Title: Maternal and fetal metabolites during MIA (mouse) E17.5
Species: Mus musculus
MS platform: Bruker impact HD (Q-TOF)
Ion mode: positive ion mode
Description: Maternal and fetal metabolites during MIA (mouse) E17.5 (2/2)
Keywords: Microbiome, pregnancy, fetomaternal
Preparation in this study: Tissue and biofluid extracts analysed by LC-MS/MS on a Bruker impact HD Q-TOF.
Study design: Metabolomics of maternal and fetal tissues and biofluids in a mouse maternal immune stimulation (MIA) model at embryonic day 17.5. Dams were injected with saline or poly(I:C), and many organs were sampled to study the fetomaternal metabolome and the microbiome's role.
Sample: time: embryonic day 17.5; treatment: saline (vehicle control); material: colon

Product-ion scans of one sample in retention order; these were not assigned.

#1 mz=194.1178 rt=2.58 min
86.1014 124
130.0221 73
131.0694 73
135.0443 505
147.9411 94
164.9416 51
165.0097 109
167.0735 80
174.9950 84
184.9773 94
194.1161 999

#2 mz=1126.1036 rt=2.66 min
125.9000 42
146.0631 58
188.0710 553
189.0716 88
205.0987 999
206.1010 105
223.1105 53
362.0048 47
541.8535 47
922.0156 430
923.0066 107
923.1089 47
937.4893 53
979.9023 47

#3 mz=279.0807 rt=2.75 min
120.0801 137
132.0139 302
134.0136 129
134.0602 165
146.0261 215
146.0608 141
148.0775 999
149.0250 215
149.0756 149
174.0795 192
189.1086 129
190.0323 231
205.0262 133
279.0789 776

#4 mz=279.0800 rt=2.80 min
85.0985 110
122.0951 94
132.0122 858
133.0131 135
134.0627 147
146.0263 326
146.0581 138
148.0352 94
148.0744 939
173.0325 97
174.0804 204
190.0337 335
191.0358 119
279.0767 999

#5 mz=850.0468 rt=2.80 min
319.0598 42
359.9505 52
404.1587 46
451.9574 40
563.9683 77
623.0252 44
655.9703 79
675.9739 92
679.0677 45
764.8697 45
807.9982 999
808.8997 47
809.0004 207
850.0507 418

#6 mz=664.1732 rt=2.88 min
177.0335 238
184.0948 255
227.1404 117
231.0524 151
259.1097 181
288.0616 251
293.1066 168
437.1456 506
439.1473 184
487.7410 141
566.1924 650
567.2078 124
568.1688 134
664.1702 999

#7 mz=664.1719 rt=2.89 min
175.0517 79
177.0317 96
184.0948 111
185.0386 69
191.0441 104
261.1275 94
293.0977 74
325.1049 138
437.1504 252
566.1994 553
567.1911 205
567.2604 69
568.1870 71
664.1674 999

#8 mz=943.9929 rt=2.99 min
223.1055 111
246.1511 103
402.2536 103
507.4707 99
511.1485 103
561.5047 120
565.9610 128
646.0749 136
647.4604 116
700.4801 120
810.3788 107
888.1057 107
924.4661 116
943.9916 999

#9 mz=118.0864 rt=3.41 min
107.0404 119
118.0857 999

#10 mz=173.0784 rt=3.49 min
84.9603 164
125.9848 46
132.0030 71
147.0030 121
149.9398 71
150.0147 999
158.0945 82
173.0774 596

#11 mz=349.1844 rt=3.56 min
86.1003 77
118.0011 51
140.0728 41
161.0999 76
184.1037 43
230.1281 52
243.1359 55
303.1064 41
312.0559 47
330.1426 44
344.1690 62
347.0752 47
347.1137 47
349.1829 999

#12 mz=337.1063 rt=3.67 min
85.0820 150
86.0960 145
146.0513 125
158.0989 145
162.0655 150
173.0456 140
200.0700 150
206.1022 130
274.2024 145
281.0430 140
305.1364 125
317.0970 150
325.0562 145
337.1034 999

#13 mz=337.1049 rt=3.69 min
86.0973 80
93.0727 87
110.0708 84
128.1083 91
147.0850 115
148.1173 157
185.0605 126
186.0052 91
228.0063 101
261.0914 84
287.1091 80
304.9666 112
311.0029 84
337.1039 999

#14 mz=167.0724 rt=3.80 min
84.9594 278
102.9718 189
105.9843 111
121.0452 118
121.0655 999
122.0690 104
125.9873 174
143.9928 218
149.0581 52
151.0965 226
162.0053 314

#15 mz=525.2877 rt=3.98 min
86.0970 106
213.1191 50
246.1507 57
300.9262 50
327.2063 58
342.9247 45
394.1655 44
427.7768 47
439.5346 71
452.4323 58
453.1456 58
510.0066 47
523.2567 83
525.2848 999

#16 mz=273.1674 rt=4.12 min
136.9336 54
148.0757 108
162.0529 51
163.1273 51
165.0638 80
193.1001 54
222.0606 51
231.0648 83
239.0214 66
247.9604 83
256.9016 80
268.9760 68
271.1508 71
273.1684 999

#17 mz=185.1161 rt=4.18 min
113.9635 85
127.0909 68
128.9307 62
139.0808 68
141.0603 85
143.9950 49
163.1144 117
164.1164 75
169.1018 62
173.9439 111
174.9857 65
179.0213 62
181.1319 49
185.1143 999

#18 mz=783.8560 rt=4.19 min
84.0802 117
110.0750 160
129.1032 163
201.0934 123
213.0888 114
219.0830 143
305.1299 103
369.2393 120
401.2609 106
424.1925 100
750.3632 106
781.1711 114
782.1372 108
783.8591 999

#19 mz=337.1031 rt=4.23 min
125.1007 98
135.9678 109
142.0595 119
150.1075 94
178.9902 90
193.9651 141
219.0873 83
221.1503 83
258.9751 109
266.1562 94
317.1241 138
318.3128 134
326.8726 90
337.1038 999

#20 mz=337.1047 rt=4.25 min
131.0866 146
132.1011 128
142.0740 123
159.1318 192
174.0824 173
207.0020 146
214.0844 132
238.8237 150
248.1364 169
254.9962 137
268.0905 123
294.9693 119
316.1279 123
337.1086 999

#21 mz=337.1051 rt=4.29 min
84.9593 86
87.0440 68
137.0245 120
143.8794 72
251.0621 120
269.1121 96
282.9301 79
285.0700 133
294.9664 89
297.1044 106
305.0495 82
312.0297 89
319.0988 103
337.1040 999

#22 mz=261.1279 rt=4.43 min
84.0461 112
113.0023 121
151.9792 131
158.0998 168
160.0032 135
162.0825 140
174.0232 112
198.0945 117
202.0904 112
203.9693 107
218.9821 112
245.0777 107
259.1233 163
261.1256 999

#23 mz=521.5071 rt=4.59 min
84.0515 241
129.1069 194
310.1338 170
321.9358 175
389.9842 223
395.4840 308
457.0556 156
484.2939 199
498.4969 256
500.1982 256
500.4816 199
507.4980 999
508.0096 251
514.6219 156

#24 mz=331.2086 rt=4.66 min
95.0165 50
149.0609 113
160.0436 48
205.1311 43
240.9594 55
258.0111 63
271.9859 53
303.1069 43
311.1057 53
311.1330 48
312.0760 48
312.2317 55
329.1932 225
331.2086 999

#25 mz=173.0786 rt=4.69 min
95.0823 126
111.0458 112
112.0292 144
125.9881 103
132.0025 194
146.9931 54
150.0153 580
153.8895 99
168.0253 135
173.0781 999

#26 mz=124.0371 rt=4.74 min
78.0176 473
80.0505 946
97.0303 789
106.0318 315
122.0244 946
124.0398 999

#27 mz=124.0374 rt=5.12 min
80.0507 456
117.9568 413
124.0373 999

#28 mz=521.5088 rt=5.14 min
120.0827 252
128.0157 156
135.1164 202
250.0817 172
268.1005 217
281.2060 156
451.4950 151
462.4583 156
480.0252 212
498.4922 464
499.0005 247
507.4950 999
516.5191 166
519.0251 237

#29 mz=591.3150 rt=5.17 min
164.0710 72
177.1297 64
225.1388 69
322.6744 56
343.1648 999
344.1721 278
345.1776 137
400.0509 67
466.2206 57
467.2468 54
469.2526 53
515.6152 64
542.7052 76
591.3178 722

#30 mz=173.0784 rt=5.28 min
84.9498 89
90.9035 122
102.9683 68
127.0159 65
131.9333 146
132.0072 164
132.9824 83
146.9831 95
149.0072 181
149.9451 131
150.0139 479
151.9344 56
165.0062 170
173.0797 999

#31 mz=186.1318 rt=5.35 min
75.0286 115
107.0556 133
115.9655 101
117.9783 136
126.9705 91
137.0582 126
145.1040 245
163.1159 999
164.0629 196
164.1211 259
165.1042 112
181.0782 101
181.1271 719
186.1309 573

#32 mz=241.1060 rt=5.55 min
117.0231 80
140.1402 54
183.0219 54
184.9915 109
186.0078 45
199.0079 57
200.9954 57
223.1693 57
228.0178 93
233.0664 57
241.1028 999

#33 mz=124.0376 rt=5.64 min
78.0368 446
80.0484 323
82.9447 400
124.0399 999

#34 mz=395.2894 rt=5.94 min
117.0691 101
165.0853 86
173.0115 110
180.9882 131
241.1277 92
302.8703 86
303.9574 107
323.0883 104
348.2562 92
359.2887 140
369.1017 95
377.2789 192
393.1625 113
395.2929 999

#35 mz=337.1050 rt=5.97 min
114.0910 73
164.0804 89
213.1669 60
239.0858 76
240.0586 89
262.9071 63
272.9300 101
275.2248 149
285.1074 111
300.9330 63
313.2055 67
335.0613 67
335.2151 79
337.1048 999

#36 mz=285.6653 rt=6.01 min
196.0927 108
206.1137 203
215.1193 318
224.1244 999
233.1278 506
242.1322 275
243.1376 120
251.1426 446
260.1451 423
263.1104 107
263.1531 141
272.1555 557
274.1561 320
283.1631 194

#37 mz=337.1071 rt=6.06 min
87.0447 135
171.0557 107
185.0039 107
196.0072 125
207.0190 125
305.6909 112
317.1445 153
317.2150 139
318.2367 125
319.2835 121
327.1501 116
328.9763 163
335.2171 195
337.1062 999

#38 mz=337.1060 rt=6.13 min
98.9775 64
127.0804 82
142.9530 82
180.1876 79
211.9996 67
229.0335 116
269.0742 137
274.9563 79
277.1007 86
284.8763 95
297.9673 82
305.1261 101
331.2161 76
337.1048 999

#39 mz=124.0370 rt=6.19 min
84.9622 282
124.0402 999

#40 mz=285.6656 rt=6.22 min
85.0667 98
193.1093 95
215.1218 390
224.1247 999
233.1311 705
242.1333 125
252.1838 84
254.1458 539
260.1464 335
262.8536 136
263.1521 419
272.1589 490
274.1536 106
283.1741 88

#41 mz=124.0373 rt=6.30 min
96.0464 224
100.0324 280
124.0396 999

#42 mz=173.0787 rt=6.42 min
80.9925 61
103.9481 50
130.0456 79
131.0016 96
132.0028 61
146.9890 53
148.9421 64
149.9391 108
150.0156 266
151.0261 85
151.9316 67
152.0158 32
168.0153 61
173.0778 999

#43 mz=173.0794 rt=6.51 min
106.0261 117
108.9142 77
118.9463 74
122.0248 97
125.9827 111
132.0081 221
148.9716 70
149.9408 117
150.0134 282
155.1255 77
164.0261 77
170.9452 94
173.0813 999

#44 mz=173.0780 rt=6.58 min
88.0134 69
105.9236 50
107.9456 89
130.8415 89
131.9527 112
132.8957 79
136.9329 46
150.0105 69
173.0780 999

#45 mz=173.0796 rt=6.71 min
84.9654 43
102.9708 60
113.0306 81
115.0413 62
122.0188 64
131.9496 51
147.0549 89
149.0178 87
149.9417 215
150.0147 369
159.0436 72
167.9516 55
168.0253 64
173.0801 999

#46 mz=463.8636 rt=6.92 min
197.9675 142
362.7946 200
409.8006 208
409.8361 999
410.3331 806
418.8373 900
419.3430 419
419.8411 470
427.8401 182
428.3413 470
428.8486 281
431.8816 157
436.8511 233
461.3474 139

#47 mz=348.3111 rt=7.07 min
132.1038 124
202.9555 51
226.9678 45
227.1815 45
227.8569 56
235.0557 45
247.0809 47
256.2617 196
257.2621 89
262.2678 65
268.2645 73
327.1356 49
346.2990 54
348.3105 999

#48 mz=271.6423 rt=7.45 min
104.1081 265
131.0062 212
135.0296 182
136.9307 227
172.9580 212
184.0749 999
196.9486 189
198.9654 318
202.9582 159
210.9639 204
225.9972 182
243.0854 166
259.1609 363
263.1220 159

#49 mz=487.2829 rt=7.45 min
86.0959 59
104.1072 559
146.9809 60
162.9479 46
184.0750 53
198.9676 49
216.9795 31
240.0952 35
285.2409 122
387.1943 47
431.2178 586
432.2216 120
450.2985 97
487.2825 999

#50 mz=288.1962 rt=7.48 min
167.1434 999
168.1449 137
172.1150 90
184.0777 126
184.1108 117
185.1545 133
200.1428 152
218.1533 121
219.1498 83
242.1904 887
243.1963 179
255.1537 103
260.2034 464
288.1992 383

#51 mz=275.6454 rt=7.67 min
104.1096 421
125.0005 138
184.0725 433
214.9404 161
219.2077 130
220.9812 161
237.2209 185
240.0610 201
240.0995 999
244.0710 142
256.0065 212
258.2327 134
267.1488 216
274.0118 145

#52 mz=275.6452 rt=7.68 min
83.0857 395
104.1105 529
124.9989 515
135.1165 537
170.9166 350
180.9586 276
184.0745 999
196.9312 328
214.9414 522
240.1022 515
256.0059 850
258.0267 276
267.1413 634
274.0160 313

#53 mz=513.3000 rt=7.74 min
86.0979 209
104.1075 856
146.9769 87
162.9434 87
184.0734 106
198.9692 122
216.9814 83
311.2574 175
334.9616 87
337.2749 91
457.2314 999
458.2314 189
476.3165 162
513.2961 599

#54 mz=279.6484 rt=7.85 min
104.1082 297
118.9212 188
125.0016 274
167.0529 151
172.9519 143
178.0484 146
181.0229 245
184.0732 576
190.9611 235
198.9681 176
216.9791 361
240.1004 999
241.1066 146
270.1509 166

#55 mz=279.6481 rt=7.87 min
81.0697 383
104.1059 237
104.9302 316
125.0020 350
136.9336 191
154.9436 204
167.0421 229
181.0264 179
184.0731 420
198.9751 216
228.9770 275
240.1029 999
241.0993 291
261.1502 266

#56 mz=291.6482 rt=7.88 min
86.0970 338
88.0415 242
104.1083 628
125.0020 403
131.0027 282
133.0825 258
136.9312 403
151.0968 258
184.0145 282
184.0712 999
216.9893 274
221.1175 290
240.1001 370
269.1590 258

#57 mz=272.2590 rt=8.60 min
85.1004 46
118.9211 122
136.9296 82
146.0959 58
154.9423 159
172.9529 112
228.9782 82
244.2655 202
252.1326 77
254.2400 58
255.2346 62
261.1413 103
262.1314 49
272.2572 999

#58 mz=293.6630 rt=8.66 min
104.1087 244
112.9893 168
136.9294 128
149.0119 136
151.1115 143
154.9404 187
180.9585 113
181.0303 123
184.0736 999
198.9695 299
228.9770 225
240.1015 136
264.1216 136
284.1681 118

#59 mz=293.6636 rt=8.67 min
95.0877 245
104.1059 414
136.9314 133
154.9346 136
158.0409 201
167.0473 171
172.9531 272
180.9559 291
184.0742 999
216.9790 155
217.1514 139
224.1047 242
240.0963 343
274.1689 155

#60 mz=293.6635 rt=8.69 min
104.1099 898
109.1064 370
118.9223 763
162.9543 561
167.0389 438
184.0744 909
198.9577 528
215.9689 370
228.9818 999
240.1022 561
246.9854 415
271.9346 449
283.1223 404
285.1548 696

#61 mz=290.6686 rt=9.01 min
104.1047 442
112.9757 287
119.0811 254
131.0035 524
136.9306 418
139.0329 303
162.9453 377
167.0441 827
184.0713 999
216.9801 622
228.9805 540
240.0410 287
240.0981 328
246.9855 344

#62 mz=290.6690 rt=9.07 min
83.0846 171
136.9324 285
167.0462 221
184.0752 999
190.9653 322
195.9456 145
197.0890 177
208.0024 171
216.9713 253
234.2513 272
252.9611 215
258.0179 158
281.8214 190
282.9771 266

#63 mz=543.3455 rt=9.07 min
86.0977 87
102.0564 42
104.1076 707
146.9833 127
184.0748 122
341.3044 210
477.2295 133
487.2792 999
488.2820 152
495.2446 55
506.3586 94
513.8099 42
524.3702 132
543.3472 692

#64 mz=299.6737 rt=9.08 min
95.0832 201
119.1306 276
131.0001 207
136.9304 226
152.1601 258
176.1775 201
184.0719 478
189.1708 207
208.9702 182
216.9795 195
228.9818 207
286.1918 214
291.1731 484
299.6712 999

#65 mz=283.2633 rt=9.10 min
85.1015 514
88.0403 781
114.1388 425
136.9310 910
149.0057 574
154.9408 722
157.1230 495
167.0437 554
184.0760 999
190.9662 475
199.1703 396
240.1006 643
242.2883 544
258.0463 495

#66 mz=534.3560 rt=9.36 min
104.1086 167
140.9220 91
150.9452 93
184.0748 442
195.0005 176
263.2544 93
362.3495 187
393.3339 467
469.2312 132
491.1525 102
516.3348 104
519.5150 93
531.3803 349
534.3607 999

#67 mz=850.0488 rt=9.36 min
184.0752 97
314.2806 44
327.2651 41
341.3138 43
431.9619 66
543.9610 61
675.9933 85
758.5729 52
807.8821 44
807.9370 101
808.0032 999
808.9983 52
830.0463 42
850.0392 215

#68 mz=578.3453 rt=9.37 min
88.0385 195
106.0469 108
155.0079 119
184.0740 288
270.2771 91
322.0910 117
360.3282 104
393.3356 988
406.3380 117
520.7488 100
560.3360 197
575.3952 156
576.4044 429
578.3423 999

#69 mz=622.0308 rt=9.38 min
182.0872 50
247.2342 53
247.9552 53
321.2427 57
331.0929 51
351.9636 49
475.9920 57
540.0005 78
558.0186 107
558.6656 50
567.0392 67
618.8225 49
619.4356 81
622.0295 999

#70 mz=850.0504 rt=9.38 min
104.1095 39
184.0733 186
245.9360 31
313.2715 61
407.2609 44
425.2789 36
447.2514 44
563.9734 78
635.9812 35
675.9706 103
807.9967 999
809.0074 120
809.0703 34
850.0527 130

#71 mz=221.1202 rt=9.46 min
131.0067 165
131.0837 113
139.1087 95
169.0492 98
172.0352 77
183.0382 84
188.9965 91
193.0533 127
196.0924 91
197.1382 102
203.1490 106
204.0683 91
215.0497 88
221.1207 999

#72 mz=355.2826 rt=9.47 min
93.0725 105
121.1039 114
131.0873 148
133.0934 98
135.1165 108
160.1201 101
165.1416 101
231.1377 117
241.1807 105
245.2274 95
263.2356 415
331.2993 111
337.2798 264
355.2800 999

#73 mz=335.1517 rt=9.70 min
140.9824 245
142.9797 195
143.0029 385
167.0280 210
189.0059 325
215.0175 270
225.0412 235
226.0462 295
241.0560 220
243.0540 385
279.0957 415
281.0966 325
333.1565 959
335.1484 999

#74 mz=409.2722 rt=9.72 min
75.0446 50
83.0841 41
95.0839 47
97.1010 47
113.0014 326
123.0450 30
151.1465 27
169.0264 999
221.2242 46
297.2766 95
335.1881 30
389.3045 28
407.3073 27
409.2772 147

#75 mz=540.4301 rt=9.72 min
169.0892 135
263.2520 67
270.2790 480
271.2803 95
335.1947 73
367.3262 81
395.3475 57
396.3575 200
397.3575 57
519.4962 57
537.3347 65
537.3727 58
538.3887 78
540.4259 999

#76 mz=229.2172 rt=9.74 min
83.0472 88
85.1003 71
87.0815 75
107.0844 61
145.9547 71
159.1395 81
163.9674 75
178.8908 71
181.9739 122
183.9703 98
186.9757 68
189.0519 68
218.1216 81
229.2149 999

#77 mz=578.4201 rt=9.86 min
125.0000 87
184.0738 999
185.0775 94
186.0822 34
275.1025 47
339.2930 43
369.3378 37
395.3517 163
489.2916 81
490.3050 35
575.3922 35
576.3311 200
576.3831 57
578.4157 688

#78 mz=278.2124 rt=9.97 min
94.0841 39
134.0584 29
147.0457 40
149.0215 33
150.0541 80
150.9774 31
151.0618 183
152.0699 59
166.0863 436
167.0874 127
171.0085 30
225.9549 26
259.1109 36
278.2130 999

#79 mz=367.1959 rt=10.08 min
98.9750 44
137.1368 60
171.1137 40
174.0268 42
187.1505 42
191.0727 45
215.0550 44
258.1015 45
281.1844 47
343.1916 72
352.3684 70
364.9439 44
365.1404 110
367.1937 999

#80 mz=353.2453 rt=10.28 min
83.0467 23
86.1008 40
111.0270 24
125.0007 48
137.1396 24
184.0745 999
239.2420 41
264.2655 377
265.2777 153
334.1417 26
343.2841 80
343.7866 129
351.2874 28
353.2451 553

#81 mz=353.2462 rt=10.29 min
83.0864 31
86.0982 49
95.0842 39
121.0685 29
124.9994 119
184.0737 999
185.0742 32
239.2415 37
264.2693 599
265.2754 181
332.3148 36
343.2842 186
343.7795 97
353.2450 776

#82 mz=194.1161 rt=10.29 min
91.0497 102
133.1406 93
134.9980 144
135.0448 386
136.0470 107
143.0892 135
152.9315 74
163.1123 93
171.0310 88
175.1469 209
194.1187 999

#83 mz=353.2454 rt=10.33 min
77.0059 27
81.0701 25
83.0554 24
86.0949 36
125.0012 58
184.0736 999
256.2592 79
264.2688 639
265.2751 151
331.3031 66
332.3085 46
343.2869 342
343.7876 185
353.2455 254

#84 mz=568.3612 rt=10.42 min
88.0409 145
106.0489 139
155.0105 130
184.0746 486
282.2802 315
298.3121 234
310.3150 228
383.3536 999
396.3439 211
550.3561 207
565.5700 227
566.4178 571
566.5703 190
568.3567 388

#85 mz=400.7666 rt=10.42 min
86.1008 159
184.0752 999
378.7507 270
379.2626 210
379.7571 159
380.2553 290
380.7599 344
381.2448 153
387.7600 216
388.2540 146
389.2549 862
389.7531 169
390.2520 433
391.2674 159

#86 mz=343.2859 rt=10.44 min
81.0723 79
83.0853 60
124.9976 64
184.0732 999
239.2401 64
256.2591 96
259.2591 73
264.2328 60
264.2698 650
265.2738 92
341.1932 54
341.2317 69
341.3061 594
343.2857 116

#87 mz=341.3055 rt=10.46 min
85.1012 102
109.1078 122
134.1020 109
163.1470 99
182.1855 99
184.0744 980
223.2426 83
264.1302 83
264.2325 163
264.2625 340
265.2674 93
285.2853 80
339.2788 211
341.3073 999

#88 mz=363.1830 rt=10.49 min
122.0603 189
140.9820 266
157.0177 181
167.0359 201
169.0195 262
174.9916 486
189.0071 343
201.0059 239
211.0293 185
213.0423 336
229.0385 309
253.0800 247
361.1852 378
363.1830 999

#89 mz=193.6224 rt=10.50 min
79.0557 211
81.0718 252
93.0686 268
95.0807 268
135.0457 763
143.8967 244
151.0676 227
158.0816 236
167.1123 211
173.1106 512
179.0972 219
182.0948 244
182.1202 999
191.1167 682

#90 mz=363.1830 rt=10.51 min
142.9993 338
157.0000 220
176.9912 235
184.0681 230
184.9874 225
185.0111 258
189.0051 863
203.0245 403
211.0280 263
213.0380 267
229.0343 511
265.0659 319
267.0883 281
363.1829 999

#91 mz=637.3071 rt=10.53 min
111.0152 70
217.1933 79
239.0469 97
307.2637 80
330.2470 126
337.0249 348
393.0927 209
393.2547 101
525.1202 73
525.1779 198
526.1705 90
581.2369 512
582.2448 141
637.3105 999
